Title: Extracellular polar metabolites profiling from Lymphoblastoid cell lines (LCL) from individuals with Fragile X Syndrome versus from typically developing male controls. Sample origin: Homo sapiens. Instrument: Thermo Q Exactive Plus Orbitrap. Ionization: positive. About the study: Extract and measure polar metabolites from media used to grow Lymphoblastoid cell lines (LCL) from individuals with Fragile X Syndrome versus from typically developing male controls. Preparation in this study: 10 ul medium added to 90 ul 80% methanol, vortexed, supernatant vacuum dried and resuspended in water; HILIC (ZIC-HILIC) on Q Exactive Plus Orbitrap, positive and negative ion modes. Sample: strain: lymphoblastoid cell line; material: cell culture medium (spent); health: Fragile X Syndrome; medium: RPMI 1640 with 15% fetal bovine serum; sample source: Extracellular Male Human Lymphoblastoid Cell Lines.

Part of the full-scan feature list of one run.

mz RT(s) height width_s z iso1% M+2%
332.115 652 2.5e5 16 - - -
214.099 652 7.4e4 23 - - -
236.947 652 5.5e4 19 - - -
181.988 652 3.5e4 16 - - -
163.123 652 3.2e4 38 - - -
111.020 652 2.5e4 39 - - -
112.040 652 2.3e4 7 - - -
356.896 652 2.1e4 10 - - -
205.154 654 2.8e5 22 1 9 -
452.064 654 1.7e5 19 - - -
595.089 654 6.8e4 16 - - -
475.140 654 5.6e4 15 - - -
257.153 654 4.5e4 20 - - -
137.983 654 4.4e4 10 - - -
89.073 654 2.6e4 13 - - -
309.039 655 2.9e5 19 - - -
91.123 655 8.9e4 16 - - -
249.071 655 4.3e4 9 - - -
135.080 655 3.1e4 73 - - -
277.974 656 6.0e4 20 - - -
202.997 656 5.9e4 19 - - -
184.064 656 3.9e4 12 - - -
691.961 656 3.6e4 15 - - -
130.154 656 3.2e4 53 - - -
190.050 656 2.8e4 12 - - -
166.123 656 2.5e4 25 - - -
526.943 656 2.4e4 12 - - -
715.038 658 3.8e4 13 - - -
738.113 658 3.7e4 15 - - -
311.035 658 3.2e4 13 - - -
122.060 658 2.3e4 19 - - -
428.988 659 1.6e5 19 - - -
107.061 659 3.3e4 48 - - -
218.974 659 2.6e4 7 - - -
306.082 661 1.5e5 10 - - -
168.065 661 4.4e4 70 - - -
126.078 661 2.8e4 28 - - -
175.131 661 2.5e4 29 - - -
164.920 664 3.4e5 7 - - -
142.938 664 3.1e5 26 - - -
